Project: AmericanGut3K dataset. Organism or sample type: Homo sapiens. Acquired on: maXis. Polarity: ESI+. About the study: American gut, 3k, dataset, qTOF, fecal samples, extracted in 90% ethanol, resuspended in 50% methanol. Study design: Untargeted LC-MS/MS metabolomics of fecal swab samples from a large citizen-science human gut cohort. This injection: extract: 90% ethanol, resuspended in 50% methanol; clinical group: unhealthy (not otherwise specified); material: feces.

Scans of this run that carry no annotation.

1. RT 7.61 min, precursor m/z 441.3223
No.	ProductMz	abundance
1	441.320	1.00
2	423.332	0.06
3	366.171	0.05
4	317.126	0.06
5	289.209	0.05
6	191.089	0.05
7	190.173	0.08
8	182.026	0.05
9	165.089	0.11
10	151.106	0.05

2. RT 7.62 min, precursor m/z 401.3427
No.	ProductMz	abundance
1	401.342	0.23
2	399.313	0.09
3	247.169	0.07
4	177.091	0.17
5	167.180	0.08
6	163.076	0.08
7	151.075	0.08
8	137.058	1.00
9	133.090	0.07
10	111.111	0.09

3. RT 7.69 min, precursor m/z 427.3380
No.	ProductMz	abundance
1	427.340	1.00
2	407.372	0.04
3	334.284	0.05
4	333.076	0.04
5	294.739	0.06
6	217.103	0.04
7	166.087	0.07
8	133.103	0.04
9	126.097	0.04
10	120.079	0.10

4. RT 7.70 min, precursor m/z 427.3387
No.	ProductMz	abundance
1	427.341	1.00
2	425.336	0.09
3	425.169	0.08
4	253.895	0.09
5	187.147	0.06
6	177.170	0.08
7	177.087	0.06
8	166.079	0.11
9	137.094	0.08
10	131.086	0.11

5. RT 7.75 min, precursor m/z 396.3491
No.	ProductMz	abundance
1	396.348	0.35
2	383.003	0.07
3	372.154	0.06
4	350.350	0.07
5	309.141	0.07
6	265.252	0.09
7	132.101	1.00
8	95.088	0.08
9	93.071	0.07
10	86.096	0.50

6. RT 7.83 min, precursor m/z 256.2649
No.	ProductMz	abundance
1	256.262	1.00
2	241.049	0.06
3	238.249	0.05
4	212.192	0.10
5	208.891	0.08
6	196.137	0.06
7	195.137	0.08
8	159.094	0.12
9	149.127	0.11
10	123.076	0.13

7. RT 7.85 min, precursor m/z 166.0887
No.	ProductMz	abundance
1	125.083	0.16
2	125.071	0.13
3	124.086	1.00
4	107.051	0.07

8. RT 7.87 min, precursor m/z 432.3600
No.	ProductMz	abundance
1	432.357	0.17
2	415.350	0.39
3	414.348	1.00
4	378.011	0.05
5	311.299	0.07
6	285.286	0.08
7	194.995	0.10
8	151.077	0.38
9	150.067	0.15
10	98.984	0.18

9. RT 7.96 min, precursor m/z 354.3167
No.	ProductMz	abundance
1	354.321	0.36
2	332.306	0.24
3	331.300	1.00
4	314.302	0.09
5	313.297	0.32
6	151.155	0.08
7	135.085	0.10
8	131.084	0.08
9	125.063	0.10
10	85.103	0.09

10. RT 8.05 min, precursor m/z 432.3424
No.	ProductMz	abundance
1	432.349	0.50
2	311.293	0.17
3	307.210	0.08
4	167.061	0.08
5	166.083	0.08
6	166.049	1.00
7	138.994	0.09
8	138.051	0.29
9	120.080	0.14
10	98.983	0.29

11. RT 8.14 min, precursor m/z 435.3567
No.	ProductMz	abundance
1	433.296	0.20
2	420.370	0.10
3	364.847	0.06
4	213.006	0.16
5	210.986	0.08
6	182.984	0.06
7	180.981	0.09
8	137.006	0.07
9	98.985	1.00
10	95.086	0.11

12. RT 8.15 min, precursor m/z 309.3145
No.	ProductMz	abundance
1	309.316	1.00
2	307.317	0.07
3	270.278	0.14
4	239.243	0.13
5	137.127	0.08
6	109.098	0.08
7	97.102	0.07
8	95.084	0.08
9	87.043	0.07
10	81.067	0.08

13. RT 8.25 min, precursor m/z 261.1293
No.	ProductMz	abundance
1	261.130	1.00
2	218.123	0.14
3	176.064	0.18
4	175.061	0.62
5	158.066	0.25

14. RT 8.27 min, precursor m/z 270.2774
No.	ProductMz	abundance
1	270.279	1.00
2	252.264	0.05
3	239.122	0.04
4	237.069	0.04
5	193.195	0.04
6	180.081	0.06
7	143.966	0.05
8	85.102	0.04
9	83.082	0.06

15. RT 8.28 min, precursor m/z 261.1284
No.	ProductMz	abundance
1	261.130	1.00
2	245.227	0.14
3	221.180	0.17
4	190.103	0.17
5	175.058	0.47
6	155.087	0.12

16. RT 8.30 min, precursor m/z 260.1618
No.	ProductMz	abundance
1	260.163	1.00
2	216.146	0.06
3	176.067	0.14
4	175.066	0.24
5	147.065	0.06
6	146.062	0.10

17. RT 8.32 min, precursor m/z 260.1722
No.	ProductMz	abundance
1	253.883	0.66
2	190.078	0.37
3	188.077	0.51
4	176.063	0.54
5	175.068	1.00
6	175.043	0.36
7	159.062	0.39
8	109.076	0.44

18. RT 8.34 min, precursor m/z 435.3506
No.	ProductMz	abundance
1	433.297	0.20
2	275.274	0.08
3	267.169	0.08
4	247.008	0.06
5	230.000	0.06
6	210.989	0.07
7	179.008	0.12
8	139.179	0.09
9	116.997	0.09
10	98.983	1.00

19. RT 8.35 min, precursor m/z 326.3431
No.	ProductMz	abundance
1	326.341	1.00
2	324.323	0.16
3	324.113	0.06
4	310.305	0.11
5	285.292	0.14
6	284.306	0.06
7	253.102	0.05
8	217.115	0.08
9	121.091	0.06

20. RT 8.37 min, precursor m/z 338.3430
No.	ProductMz	abundance
1	338.340	1.00
2	321.314	0.29
3	308.893	0.09
4	298.314	0.13
5	283.271	0.09
6	218.871	0.11
7	202.023	0.12
8	177.162	0.12
9	142.124	0.08
10	114.093	0.09

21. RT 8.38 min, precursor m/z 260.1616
No.	ProductMz	abundance
1	260.164	1.00
2	258.252	0.06
3	249.892	0.07
4	230.257	0.07
5	217.110	0.07
6	177.084	0.10
7	175.066	0.21
8	175.032	0.06
9	164.110	0.09
10	130.065	0.09

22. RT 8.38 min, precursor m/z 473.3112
No.	ProductMz	abundance
1	471.336	0.26
2	417.251	0.33
3	362.191	0.20
4	361.192	1.00
5	306.137	0.14
6	305.128	0.48
7	249.068	0.40
8	173.113	0.11
9	173.034	0.10
10	98.986	0.23

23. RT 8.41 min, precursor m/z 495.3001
No.	ProductMz	abundance
1	495.301	1.00
2	492.547	0.10
3	482.281	0.10
4	286.212	0.09
5	281.981	0.10
6	194.116	0.08
7	164.146	0.10
8	137.131	0.11
9	121.102	0.08
10	98.982	0.26

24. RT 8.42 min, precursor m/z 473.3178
No.	ProductMz	abundance
1	473.320	0.85
2	418.264	0.10
3	417.261	0.83
4	406.754	0.06
5	362.199	0.37
6	361.195	1.00
7	305.129	0.58
8	250.066	0.12
9	249.070	0.35
10	155.022	0.08

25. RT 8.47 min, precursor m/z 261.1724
No.	ProductMz	abundance
1	188.071	0.29
2	175.062	1.00

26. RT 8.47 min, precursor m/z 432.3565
No.	ProductMz	abundance
1	432.360	0.39
2	198.988	0.10
3	191.108	0.37
4	179.002	0.10
5	163.076	0.08
6	120.088	0.08
7	116.994	0.13
8	109.098	0.08
9	98.983	1.00
10	85.101	0.08

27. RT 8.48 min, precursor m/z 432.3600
No.	ProductMz	abundance
1	432.362	0.91
2	194.992	0.14
3	192.107	0.12
4	191.104	1.00
5	189.092	0.11
6	189.068	0.14
7	177.090	0.10
8	164.086	0.21
9	151.074	0.14
10	98.983	0.82

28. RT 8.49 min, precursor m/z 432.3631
No.	ProductMz	abundance
1	432.358	0.18
2	430.275	0.16
3	250.227	0.14
4	237.168	0.10
5	207.100	0.11
6	191.109	0.25
7	180.985	0.13
8	137.064	0.10
9	116.994	0.11
10	98.983	1.00

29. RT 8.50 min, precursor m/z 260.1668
No.	ProductMz	abundance
1	260.163	1.00
2	258.280	0.05
3	175.062	0.33
4	173.109	0.05
5	138.054	0.08
6	127.087	0.07
7	126.069	0.07

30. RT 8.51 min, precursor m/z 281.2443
No.	ProductMz	abundance
1	266.281	0.64
2	264.164	0.69
3	263.240	0.72
4	231.894	0.62
5	203.882	0.59
6	184.048	1.00
7	148.122	0.46
8	143.105	0.51
9	97.096	0.69
10	84.081	0.54

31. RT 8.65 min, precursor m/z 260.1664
No.	ProductMz	abundance
1	260.164	1.00
2	200.075	0.04
3	176.066	0.03
4	175.063	0.30
5	156.174	0.05
6	121.063	0.04
7	84.080	0.05

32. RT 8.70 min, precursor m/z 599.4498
No.	ProductMz	abundance
1	599.454	1.00
2	551.267	0.06
3	524.423	0.06
4	473.300	0.07
5	276.154	0.06
6	254.801	0.07
7	243.173	0.06
8	215.147	0.09
9	173.156	0.05
10	85.908	0.06

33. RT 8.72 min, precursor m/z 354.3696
No.	ProductMz	abundance
1	354.371	1.00
2	337.346	0.13
3	332.315	0.09
4	287.200	0.08
5	284.290	0.11
6	269.245	0.10
7	202.869	0.07
8	184.075	0.08
9	89.063	0.08
10	84.082	0.08

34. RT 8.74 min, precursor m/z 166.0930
No.	ProductMz	abundance
1	150.067	0.27
2	125.087	0.11
3	125.067	0.24
4	124.087	1.00
5	123.078	0.19
6	121.075	0.18
7	84.042	0.44
8	83.059	0.18

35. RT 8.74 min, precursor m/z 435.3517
No.	ProductMz	abundance
1	433.304	0.07
2	367.766	0.05
3	267.170	0.11
4	230.983	0.05
5	229.003	0.07
6	198.978	0.05
7	180.977	0.04
8	98.984	1.00
9	97.102	0.04
10	80.974	0.05

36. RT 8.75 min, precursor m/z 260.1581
No.	ProductMz	abundance
1	242.134	0.31
2	242.071	0.28
3	241.236	0.42
4	240.257	0.42
5	233.105	0.32
6	176.065	0.85
7	175.061	1.00
8	146.056	0.25
9	131.073	0.38
10	118.064	0.53

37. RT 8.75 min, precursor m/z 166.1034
No.	ProductMz	abundance
1	149.070	0.07
2	148.087	0.17
3	125.092	0.10
4	125.069	0.08
5	124.086	1.00

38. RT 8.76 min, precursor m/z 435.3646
No.	ProductMz	abundance
1	433.307	0.08
2	267.174	0.13
3	263.094	0.05
4	194.997	0.05
5	189.099	0.04
6	116.993	0.11
7	113.131	0.05
8	99.114	0.04
9	98.983	1.00
10	89.056	0.05

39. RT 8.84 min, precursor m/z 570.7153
No.	ProductMz	abundance
1	570.719	1.00
2	567.409	0.18
3	553.497	0.10
4	551.493	0.12
5	545.375	0.15
6	259.957	0.10
7	165.088	0.13
8	117.091	0.24
9	89.056	0.15
10	87.046	0.10

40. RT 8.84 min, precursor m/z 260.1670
No.	ProductMz	abundance
1	260.164	1.00
2	258.281	0.03
3	258.142	0.02
4	188.065	0.04
5	177.014	0.05
6	175.060	0.15
7	174.050	0.03
8	147.069	0.10
9	118.068	0.03
10	103.064	0.03

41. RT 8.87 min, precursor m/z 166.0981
No.	ProductMz	abundance
1	166.098	1.00
2	149.069	0.04
3	148.084	0.04
4	125.068	0.03
5	124.086	0.88
6	123.093	0.04
7	121.077	0.04
8	107.084	0.06
9	98.059	0.04
10	84.042	0.06

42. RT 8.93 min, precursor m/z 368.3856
No.	ProductMz	abundance
1	368.387	1.00
2	321.226	0.06
3	307.175	0.07
4	272.128	0.06
5	217.970	0.05
6	215.183	0.07
7	208.089	0.07
8	183.181	0.15
9	149.135	0.07
10	133.088	0.06

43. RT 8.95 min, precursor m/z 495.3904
No.	ProductMz	abundance
1	493.546	0.07
2	457.327	0.07
3	436.366	0.07
4	435.359	0.28
5	267.173	0.10
6	266.938	0.05
7	149.138	0.05
8	116.990	0.09
9	98.983	1.00
10	98.958	0.05

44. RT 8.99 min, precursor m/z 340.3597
No.	ProductMz	abundance
1	340.357	1.00
2	338.342	0.25
3	328.941	0.06
4	303.318	0.05
5	220.082	0.04
6	195.179	0.05
7	156.135	0.05
8	115.072	0.05
9	111.110	0.05
10	83.085	0.11

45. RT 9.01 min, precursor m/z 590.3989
No.	ProductMz	abundance
1	590.400	1.00
2	587.048	0.08
3	531.242	0.11
4	310.308	0.14
5	247.832	0.07
6	244.163	0.08
7	186.122	0.07
8	175.131	0.09
9	158.117	0.08
10	117.092	0.10

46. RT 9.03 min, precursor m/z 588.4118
No.	ProductMz	abundance
1	586.054	0.81
2	585.361	0.59
3	558.000	0.77
4	310.313	0.54
5	303.237	1.00
6	264.264	0.65
7	186.122	0.93
8	181.121	0.55
9	178.130	0.58
10	117.089	0.84

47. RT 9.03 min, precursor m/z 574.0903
No.	ProductMz	abundance
1	429.276	0.15
2	302.204	0.26
3	291.217	0.27
4	244.160	0.22
5	233.170	0.35
6	215.143	0.40
7	204.152	0.17
8	186.123	0.30
9	175.132	0.79
10	117.091	1.00

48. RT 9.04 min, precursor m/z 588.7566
No.	ProductMz	abundance
1	586.043	0.56
2	558.010	1.00
3	366.268	0.52
4	273.697	0.67
5	273.185	0.60
6	243.939	0.62
7	186.123	0.79
8	175.135	0.77
9	98.983	0.55
10	87.041	0.70

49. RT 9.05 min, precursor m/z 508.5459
No.	ProductMz	abundance
1	508.547	1.00
2	506.565	0.05
3	506.329	0.06
4	472.139	0.05
5	309.317	0.04
6	293.044	0.05
7	256.266	0.14
8	140.065	0.04
9	80.948	0.04
10	75.102	0.04

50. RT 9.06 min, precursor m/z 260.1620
No.	ProductMz	abundance
1	260.164	1.00
2	175.062	0.17
3	161.194	0.03
4	159.130	0.05
5	147.071	0.02
6	147.045	0.03

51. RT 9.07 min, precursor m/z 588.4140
No.	ProductMz	abundance
1	586.448	0.39
2	586.047	0.77
3	558.014	1.00
4	304.888	0.42
5	273.700	0.38
6	205.935	0.43
7	175.133	0.66
8	154.007	0.50
9	117.090	0.75
10	81.030	0.44

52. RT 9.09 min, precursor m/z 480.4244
No.	ProductMz	abundance
1	436.370	0.09
2	435.360	0.17
3	315.285	0.08
4	267.163	0.15
5	226.215	0.08
6	135.115	0.09
7	132.106	0.07
8	115.064	0.08
9	98.983	1.00
10	86.094	0.20

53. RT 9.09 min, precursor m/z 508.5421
No.	ProductMz	abundance
1	508.545	1.00
2	506.335	0.09
3	505.292	0.05
4	465.397	0.05
5	435.366	0.04
6	342.776	0.04
7	305.912	0.04
8	284.298	0.05
9	283.251	0.04
10	256.267	0.12

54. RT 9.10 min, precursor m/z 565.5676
No.	ProductMz	abundance
1	565.560	0.73
2	563.405	0.11
3	327.342	0.29
4	311.314	0.24
5	310.309	0.94
6	309.327	0.18
7	299.303	0.19
8	283.285	0.16
9	282.279	1.00
10	175.129	0.13

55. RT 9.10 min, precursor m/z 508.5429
No.	ProductMz	abundance
1	508.548	1.00
2	465.396	0.07
3	435.314	0.07
4	285.293	0.07
5	284.306	0.05
6	254.246	0.06
7	175.135	0.07
8	98.984	0.10
9	89.063	0.05
10	87.031	0.05

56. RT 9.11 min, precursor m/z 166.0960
No.	ProductMz	abundance
1	166.098	0.93
2	150.064	0.04
3	148.085	0.08
4	125.091	0.15
5	124.086	1.00
6	123.077	0.05
7	110.059	0.04
8	85.038	0.03
9	84.045	0.05

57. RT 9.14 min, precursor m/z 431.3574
No.	ProductMz	abundance
1	429.365	0.10
2	429.314	0.13
3	429.284	0.14
4	267.167	0.06
5	165.089	0.10
6	119.088	0.04
7	116.993	0.13
8	98.983	1.00
9	98.940	0.04
10	85.099	0.07

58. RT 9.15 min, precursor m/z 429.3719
No.	ProductMz	abundance
1	427.306	1.00
2	359.284	0.13
3	339.259	0.11
4	205.123	0.12
5	187.119	0.11
6	179.071	0.12
7	167.071	0.14
8	166.103	0.15
9	165.092	0.35
10	81.068	0.14

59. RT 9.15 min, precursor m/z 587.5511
No.	ProductMz	abundance
1	587.545	1.00
2	584.442	0.08
3	475.996	0.09
4	339.910	0.09
5	175.136	0.22
6	173.848	0.08
7	146.109	0.08
8	135.109	0.08
9	117.092	0.42
10	115.078	0.07

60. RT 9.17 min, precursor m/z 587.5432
No.	ProductMz	abundance
1	587.549	1.00
2	558.008	0.12
3	447.293	0.06
4	408.299	0.06
5	335.284	0.05
6	252.186	0.05
7	176.134	0.05
8	175.129	0.16
9	117.090	0.09
10	99.079	0.09

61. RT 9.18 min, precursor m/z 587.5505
No.	ProductMz	abundance
1	587.548	1.00
2	558.016	0.13
3	545.315	0.06
4	366.261	0.08
5	233.174	0.16
6	204.157	0.09
7	175.134	0.24
8	146.111	0.10
9	117.090	0.13
10	108.083	0.13

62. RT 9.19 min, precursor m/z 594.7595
No.	ProductMz	abundance
1	310.306	0.43
2	309.327	0.26
3	233.172	0.52
4	190.899	0.25
5	186.122	0.36
6	175.132	0.80
7	117.092	1.00
8	115.076	0.26
9	99.079	0.21
10	87.044	0.22

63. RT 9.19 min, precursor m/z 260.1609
No.	ProductMz	abundance
1	260.164	1.00
2	244.108	0.03
3	225.915	0.02
4	188.069	0.03
5	176.066	0.03
6	175.066	0.08
7	167.019	0.03
8	162.052	0.03
9	147.066	0.06
10	133.053	0.02

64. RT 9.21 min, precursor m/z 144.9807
No.	ProductMz	abundance
1	144.983	0.28
2	131.960	0.20
3	123.963	0.04
4	121.965	1.00
5	104.047	0.16
6	103.953	0.06
7	103.048	0.04
8	98.095	0.05
9	85.039	0.04
10	83.051	0.03

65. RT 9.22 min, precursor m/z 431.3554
No.	ProductMz	abundance
1	431.353	0.32
2	429.379	0.05
3	429.312	0.10
4	429.282	0.07
5	347.261	0.05
6	213.158	0.05
7	206.159	0.05
8	167.070	0.07
9	165.093	0.09
10	98.983	1.00

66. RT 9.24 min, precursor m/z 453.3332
No.	ProductMz	abundance
1	453.337	1.00
2	435.349	0.10
3	295.316	0.09
4	280.180	0.07
5	272.045	0.07
6	203.127	0.06
7	187.035	0.79
8	140.076	0.08
9	98.985	0.16
10	91.056	0.06

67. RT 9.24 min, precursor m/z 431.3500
No.	ProductMz	abundance
1	431.356	0.56
2	429.312	0.16
3	429.283	0.11
4	319.241	0.05
5	286.117	0.05
6	221.114	0.06
7	203.105	0.06
8	191.115	0.05
9	116.993	0.07
10	98.984	1.00

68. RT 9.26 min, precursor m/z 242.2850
No.	ProductMz	abundance
1	242.283	1.00
2	186.212	0.02
3	85.100	0.12

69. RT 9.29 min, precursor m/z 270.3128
No.	ProductMz	abundance
1	270.315	1.00
2	211.035	0.08
3	189.111	0.07
4	170.098	0.06
5	104.001	0.06
6	101.070	0.06
7	90.966	0.05

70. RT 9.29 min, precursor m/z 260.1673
No.	ProductMz	abundance
1	260.165	1.00
2	258.266	0.02
3	258.147	0.03
4	231.091	0.03
5	215.147	0.02
6	190.079	0.02
7	189.078	0.03
8	188.070	0.04
9	175.063	0.14
10	90.974	0.05

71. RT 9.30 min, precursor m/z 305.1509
No.	ProductMz	abundance
1	305.155	1.00
2	303.136	0.03
3	303.089	0.04
4	287.079	0.03
5	259.142	0.03
6	206.157	0.03
7	203.103	0.03
8	190.133	0.05
9	168.036	0.03

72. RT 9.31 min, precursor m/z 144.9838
No.	ProductMz	abundance
1	144.981	0.16
2	131.963	0.19
3	121.965	1.00
4	104.046	0.07

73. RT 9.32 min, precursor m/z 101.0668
No.	ProductMz	abundance
1	101.069	1.00
2	100.946	0.03
3	100.075	0.10

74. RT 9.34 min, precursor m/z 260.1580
No.	ProductMz	abundance
1	258.156	0.48
2	241.140	0.29
3	202.084	0.41
4	188.076	0.24
5	187.055	0.28
6	176.064	0.30
7	175.063	1.00
8	147.064	0.28
9	146.057	0.33
10	90.976	0.66

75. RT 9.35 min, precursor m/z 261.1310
No.	ProductMz	abundance
1	261.131	1.00
2	228.147	0.05
3	220.168	0.05
4	218.166	0.06
5	188.071	0.26
6	176.068	0.08
7	175.060	0.21
8	174.062	0.07
9	147.069	0.07
10	91.980	0.05

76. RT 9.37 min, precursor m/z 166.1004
No.	ProductMz	abundance
1	166.098	1.00
2	149.068	0.02
3	148.081	0.02
4	126.103	0.02
5	125.076	0.06
6	124.087	0.49
7	120.085	0.02
8	107.085	0.01
9	84.042	0.03
10	83.059	0.03

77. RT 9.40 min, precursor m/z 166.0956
No.	ProductMz	abundance
1	166.097	1.00
2	164.002	0.04
3	149.076	0.05
4	148.088	0.04
5	147.093	0.03
6	125.090	0.07
7	125.070	0.06
8	124.086	0.71
9	123.088	0.04
10	100.088	0.04

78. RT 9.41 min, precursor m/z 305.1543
No.	ProductMz	abundance
1	305.155	1.00
2	303.138	0.07
3	212.247	0.11
4	211.127	0.06
5	145.130	0.09
6	113.054	0.12

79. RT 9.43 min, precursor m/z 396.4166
No.	ProductMz	abundance
1	396.418	1.00
2	351.094	0.07
3	335.185	0.12
4	295.194	0.06
5	263.240	0.07
6	230.987	0.10
7	228.233	0.05
8	227.209	0.10
9	200.201	0.10
10	173.901	0.09

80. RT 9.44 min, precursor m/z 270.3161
No.	ProductMz	abundance
1	270.316	1.00
2	231.135	0.07
3	230.143	0.12
4	228.974	0.06
5	171.068	0.06
6	161.118	0.08
7	134.094	0.07
8	85.101	0.09

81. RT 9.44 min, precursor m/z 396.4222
No.	ProductMz	abundance
1	396.422	1.00
2	394.256	0.08
3	394.215	0.06
4	378.332	0.07
5	328.389	0.11
6	271.112	0.07
7	227.194	0.06
8	226.947	0.06
9	195.118	0.06
10	101.057	0.07

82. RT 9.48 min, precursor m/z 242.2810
No.	ProductMz	abundance
1	242.284	1.00
2	226.122	0.03
3	200.097	0.02
4	160.089	0.03
5	99.116	0.05

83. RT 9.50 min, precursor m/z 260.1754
No.	ProductMz	abundance
1	219.182	0.11
2	215.129	0.18
3	198.123	0.12
4	176.068	0.15
5	175.061	1.00
6	159.062	0.11
7	147.067	0.12
8	134.059	0.11
9	90.975	0.32

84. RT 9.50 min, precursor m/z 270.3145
No.	ProductMz	abundance
1	254.109	1.00
2	253.228	0.46
3	240.239	0.73
4	210.072	0.66
5	172.105	0.51
6	169.032	0.54
7	148.085	0.98
8	139.142	0.59
9	119.061	0.59

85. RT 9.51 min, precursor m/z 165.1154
No.	ProductMz	abundance
1	148.086	0.15
2	147.092	0.14
3	145.907	0.05
4	135.115	0.05
5	125.100	0.06
6	125.071	0.12
7	124.086	1.00
8	107.063	0.04
9	84.042	0.09
10	83.058	0.06

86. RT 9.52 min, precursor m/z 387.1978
No.	ProductMz	abundance
1	387.201	1.00
2	385.292	0.28
3	385.244	0.23
4	385.130	0.10
5	364.018	0.06
6	353.242	0.06
7	215.172	0.10
8	184.892	0.05
9	168.074	0.07
10	80.948	0.06

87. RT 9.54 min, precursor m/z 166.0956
No.	ProductMz	abundance
1	166.097	1.00
2	151.109	0.03
3	150.064	0.03
4	150.043	0.03
5	148.098	0.09
6	125.083	0.06
7	124.086	0.57
8	124.051	0.03
9	107.048	0.02
10	84.042	0.04

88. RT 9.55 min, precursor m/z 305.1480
No.	ProductMz	abundance
1	248.119	0.37
2	227.122	0.55
3	212.241	1.00
4	190.022	0.47
5	175.081	0.67
6	119.085	0.49
7	91.053	0.96

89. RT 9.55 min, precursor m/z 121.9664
No.	ProductMz	abundance
1	121.964	1.00
2	103.050	0.15

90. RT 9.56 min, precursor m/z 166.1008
No.	ProductMz	abundance
1	166.097	1.00
2	150.060	0.02
3	148.090	0.04
4	124.085	0.63
5	124.044	0.04
6	122.072	0.02
7	111.057	0.04
8	108.958	0.02
9	84.046	0.08
10	83.059	0.02

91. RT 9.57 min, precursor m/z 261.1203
No.	ProductMz	abundance
1	189.081	0.52
2	188.073	0.86
3	184.075	0.55
4	176.068	0.68
5	175.064	0.59
6	175.041	0.73
7	173.180	0.80
8	149.056	0.50
9	146.060	1.00
10	84.055	0.82

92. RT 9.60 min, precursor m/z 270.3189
No.	ProductMz	abundance
1	270.316	1.00
2	254.247	0.10
3	238.235	0.05
4	230.135	0.04
5	229.152	0.06
6	214.113	0.06
7	180.860	0.04
8	169.050	0.05
9	124.085	0.06
10	101.069	0.04

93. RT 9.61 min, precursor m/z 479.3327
No.	ProductMz	abundance
1	465.371	0.13
2	360.232	0.15
3	311.131	0.17
4	259.237	0.15
5	243.936	0.15
6	231.136	0.14
7	202.086	0.19
8	119.086	0.16
9	98.983	1.00
10	86.100	0.20

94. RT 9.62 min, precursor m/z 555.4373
No.	ProductMz	abundance
1	555.430	1.00
2	553.845	0.15
3	553.342	0.13
4	312.247	0.07
5	311.295	0.10
6	300.060	0.07
7	264.130	0.08
8	222.140	0.07
9	126.062	0.08
10	89.053	0.07

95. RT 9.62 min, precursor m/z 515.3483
No.	ProductMz	abundance
1	515.351	1.00
2	513.495	0.21
3	513.356	0.16
4	512.504	0.13
5	511.792	0.10
6	385.808	0.09
7	305.281	0.09
8	283.275	0.10
9	190.901	0.09
10	130.089	0.10

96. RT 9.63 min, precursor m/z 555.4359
No.	ProductMz	abundance
1	555.437	1.00
2	553.844	0.05
3	553.349	0.20
4	553.285	0.07
5	283.273	0.04
6	267.179	0.04
7	261.176	0.04
8	167.144	0.04
9	133.085	0.07
10	124.087	0.08

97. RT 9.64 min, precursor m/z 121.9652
No.	ProductMz	abundance
1	121.964	1.00
2	98.948	0.10

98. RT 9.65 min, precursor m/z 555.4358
No.	ProductMz	abundance
1	555.438	1.00
2	553.855	0.04
3	553.342	0.04
4	553.299	0.03
5	308.866	0.02
6	283.269	0.02
7	239.184	0.02
8	171.134	0.02
9	124.084	0.02
10	99.079	0.02

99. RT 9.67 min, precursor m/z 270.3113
No.	ProductMz	abundance
1	226.244	0.48
2	213.111	0.52
3	197.067	0.60
4	196.088	0.48
5	184.884	0.38
6	156.009	0.62
7	151.014	0.62
8	141.095	1.00
9	126.089	0.50
10	85.102	0.67

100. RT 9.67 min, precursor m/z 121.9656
No.	ProductMz	abundance
1	121.966	1.00
2	83.062	0.10
3	81.069	0.05
